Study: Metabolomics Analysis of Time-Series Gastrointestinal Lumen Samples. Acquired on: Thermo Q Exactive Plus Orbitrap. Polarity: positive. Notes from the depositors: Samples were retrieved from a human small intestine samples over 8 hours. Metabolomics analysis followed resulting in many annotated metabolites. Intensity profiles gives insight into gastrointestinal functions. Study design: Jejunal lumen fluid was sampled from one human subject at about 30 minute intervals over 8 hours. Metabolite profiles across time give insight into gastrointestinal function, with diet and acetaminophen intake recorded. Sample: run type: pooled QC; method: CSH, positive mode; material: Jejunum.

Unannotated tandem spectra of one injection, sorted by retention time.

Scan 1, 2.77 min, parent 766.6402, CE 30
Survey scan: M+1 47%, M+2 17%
Peak m/z,Abundance
100.0454,78
270.1330,79
343.6696,84
578.3159,100

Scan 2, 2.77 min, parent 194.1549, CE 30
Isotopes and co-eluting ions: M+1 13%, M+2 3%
Peak m/z,Abundance
84.0446,1
135.0446,4
194.1547,100

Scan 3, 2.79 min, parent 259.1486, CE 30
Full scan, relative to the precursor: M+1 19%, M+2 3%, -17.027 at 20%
Peak m/z,Abundance
75.8247,75
77.4540,75
113.8032,73
122.3117,80
142.3951,83
177.1726,86
194.0793,87
202.5742,100

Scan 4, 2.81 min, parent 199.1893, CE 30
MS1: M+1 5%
Peak m/z,Abundance
74.0967,1
83.0857,1
199.1894,100

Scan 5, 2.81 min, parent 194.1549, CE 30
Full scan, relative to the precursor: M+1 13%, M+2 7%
Peak m/z,Abundance
98.0603,1
135.0446,6
194.1547,100

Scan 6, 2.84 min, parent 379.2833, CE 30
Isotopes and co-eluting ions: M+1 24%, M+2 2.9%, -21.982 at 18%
Peak m/z,Abundance
379.1705,1
379.2831,100
379.3704,1
379.4005,1

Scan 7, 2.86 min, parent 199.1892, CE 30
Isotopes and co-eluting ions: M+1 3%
Peak m/z,Abundance
74.0965,1
199.1894,100

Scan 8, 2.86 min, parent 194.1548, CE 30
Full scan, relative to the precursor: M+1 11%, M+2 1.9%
Peak m/z,Abundance
98.0603,1
104.0707,1
135.0445,4
194.1547,100

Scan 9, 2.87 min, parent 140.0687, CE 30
Peak m/z,Abundance
74.0966,53
114.0894,5
132.8454,2
140.0687,100

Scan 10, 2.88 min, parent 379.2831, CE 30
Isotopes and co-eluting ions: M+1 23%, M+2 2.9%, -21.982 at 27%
Peak m/z,Abundance
82.0993,1
379.2831,100

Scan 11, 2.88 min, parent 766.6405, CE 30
Peak m/z,Abundance
113.9594,16
229.0304,15
319.7634,13
327.2290,100
328.2329,86
329.1655,16
427.2623,27
428.2667,29
461.3086,21
462.3098,27
502.3007,20
531.3741,14
542.3616,14

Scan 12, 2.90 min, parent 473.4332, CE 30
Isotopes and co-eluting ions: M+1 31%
Peak m/z,Abundance
71.0858,4
88.1124,100

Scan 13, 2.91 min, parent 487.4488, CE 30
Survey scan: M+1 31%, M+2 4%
Peak m/z,Abundance
85.1014,10
102.1281,100

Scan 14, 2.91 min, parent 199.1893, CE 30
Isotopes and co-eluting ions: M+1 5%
Peak m/z,Abundance
74.0966,1
83.0857,1
100.0758,1
128.1073,1
156.1387,1
199.1894,100

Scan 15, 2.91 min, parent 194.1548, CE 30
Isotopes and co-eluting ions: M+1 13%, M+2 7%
Peak m/z,Abundance
98.0602,1
135.0445,5
176.1523,1
194.1547,100

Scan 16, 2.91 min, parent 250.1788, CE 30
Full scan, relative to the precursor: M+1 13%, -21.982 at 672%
Peak m/z,Abundance
250.1787,100

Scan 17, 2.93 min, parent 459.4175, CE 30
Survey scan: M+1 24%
Peak m/z,Abundance
74.0967,100
371.1580,2

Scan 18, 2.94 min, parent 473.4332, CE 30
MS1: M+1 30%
Peak m/z,Abundance
71.0856,2
88.1124,100

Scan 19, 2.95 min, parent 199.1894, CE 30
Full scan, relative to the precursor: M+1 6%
Peak m/z,Abundance
74.0966,1
100.0761,1
199.1895,100

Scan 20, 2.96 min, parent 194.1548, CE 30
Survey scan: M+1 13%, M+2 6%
Peak m/z,Abundance
98.0602,1
135.0445,5
194.1547,100

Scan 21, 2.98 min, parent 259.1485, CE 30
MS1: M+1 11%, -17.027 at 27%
Peak m/z,Abundance
89.2114,69
90.7075,67
119.3215,72
131.8834,73
169.7641,71
201.0841,100
237.6381,77

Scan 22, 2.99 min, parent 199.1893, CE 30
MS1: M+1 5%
Peak m/z,Abundance
74.0967,1
196.6417,1
199.1895,100

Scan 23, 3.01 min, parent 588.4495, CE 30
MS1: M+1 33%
Peak m/z,Abundance
88.1124,100

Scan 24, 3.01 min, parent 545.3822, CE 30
Peak m/z,Abundance
127.7752,73
173.6911,88
202.5754,100
342.8979,72

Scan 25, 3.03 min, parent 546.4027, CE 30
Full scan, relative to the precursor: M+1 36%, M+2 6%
Peak m/z,Abundance
85.8030,17
86.5257,17
118.1499,16
130.3749,17
160.5077,16
197.6230,100
430.4780,18

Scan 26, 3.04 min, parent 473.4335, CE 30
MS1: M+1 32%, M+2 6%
Peak m/z,Abundance
71.0858,4
88.1124,100

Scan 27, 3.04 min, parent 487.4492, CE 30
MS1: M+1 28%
Peak m/z,Abundance
85.1016,11
102.1281,100

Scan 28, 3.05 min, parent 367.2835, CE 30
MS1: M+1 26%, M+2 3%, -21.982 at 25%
Peak m/z,Abundance
367.2833,100

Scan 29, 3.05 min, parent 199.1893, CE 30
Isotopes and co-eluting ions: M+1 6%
Peak m/z,Abundance
74.0966,1
83.0856,1
100.0759,1
128.1074,1
164.1521,1
199.1895,100

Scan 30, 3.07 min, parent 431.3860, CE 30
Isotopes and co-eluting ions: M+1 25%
Peak m/z,Abundance
73.9281,48
81.0700,92
82.0604,53
83.0857,85
85.9907,46
95.0857,100
97.1014,59
140.8718,49
187.8821,53
349.6794,51

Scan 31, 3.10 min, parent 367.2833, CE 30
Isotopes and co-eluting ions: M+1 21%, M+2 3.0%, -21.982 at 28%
Peak m/z,Abundance
367.2832,100

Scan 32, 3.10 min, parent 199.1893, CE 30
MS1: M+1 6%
Peak m/z,Abundance
74.0967,1
199.1895,100

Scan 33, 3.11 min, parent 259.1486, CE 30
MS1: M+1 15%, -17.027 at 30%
Peak m/z,Abundance
92.9149,88
163.8473,79
171.8633,93
256.2058,100

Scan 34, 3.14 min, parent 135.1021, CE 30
Peak m/z,Abundance
73.0650,100

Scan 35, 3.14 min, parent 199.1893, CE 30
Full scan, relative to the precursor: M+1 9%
Peak m/z,Abundance
74.0967,1
199.1895,100

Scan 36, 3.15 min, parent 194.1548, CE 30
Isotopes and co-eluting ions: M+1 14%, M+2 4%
Peak m/z,Abundance
135.0445,5
194.1547,100

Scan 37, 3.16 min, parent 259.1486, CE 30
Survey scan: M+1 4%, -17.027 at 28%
Peak m/z,Abundance
80.2320,81
98.9603,78
259.1505,100

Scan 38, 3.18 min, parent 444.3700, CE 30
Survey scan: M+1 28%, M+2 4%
Peak m/z,Abundance
88.8801,15
196.9730,100
304.1696,34
362.4362,17

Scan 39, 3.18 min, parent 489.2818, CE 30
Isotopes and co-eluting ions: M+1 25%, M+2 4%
Peak m/z,Abundance
90.9770,24
421.2939,100

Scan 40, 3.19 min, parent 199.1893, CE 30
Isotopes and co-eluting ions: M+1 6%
Peak m/z,Abundance
74.0967,1
199.1895,100

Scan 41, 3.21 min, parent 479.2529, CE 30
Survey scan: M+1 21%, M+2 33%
Peak m/z,Abundance
80.9482,100
88.1125,6
421.2942,9

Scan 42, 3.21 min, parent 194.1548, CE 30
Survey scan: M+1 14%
Peak m/z,Abundance
104.0709,1
135.0444,3
194.1547,100

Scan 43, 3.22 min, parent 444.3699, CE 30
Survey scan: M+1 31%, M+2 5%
Peak m/z,Abundance
196.9703,81
196.9913,100
304.1832,65
357.0007,37

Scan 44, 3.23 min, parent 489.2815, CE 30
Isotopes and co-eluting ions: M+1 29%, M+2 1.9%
Peak m/z,Abundance
90.9770,20
421.2939,100

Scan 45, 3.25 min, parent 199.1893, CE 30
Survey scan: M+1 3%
Peak m/z,Abundance
74.0967,1
199.1895,100

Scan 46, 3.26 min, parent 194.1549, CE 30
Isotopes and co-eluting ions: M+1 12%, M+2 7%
Peak m/z,Abundance
98.0603,1
135.0446,5
194.1547,100

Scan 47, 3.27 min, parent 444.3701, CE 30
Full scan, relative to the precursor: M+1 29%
Peak m/z,Abundance
131.0601,81
154.1304,92
401.2224,100
437.8206,78

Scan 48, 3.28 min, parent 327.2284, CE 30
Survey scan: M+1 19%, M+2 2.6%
Peak m/z,Abundance
327.1389,1
327.2283,100
327.3223,1

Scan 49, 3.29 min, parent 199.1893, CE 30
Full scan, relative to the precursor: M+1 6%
Peak m/z,Abundance
74.0966,1
199.1895,100

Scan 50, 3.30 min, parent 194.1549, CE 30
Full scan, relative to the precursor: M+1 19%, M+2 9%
Peak m/z,Abundance
98.0601,1
104.0708,1
135.0447,6
194.1547,100

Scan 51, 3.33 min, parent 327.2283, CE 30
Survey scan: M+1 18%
Peak m/z,Abundance
98.9844,10
129.6608,5
327.2280,100
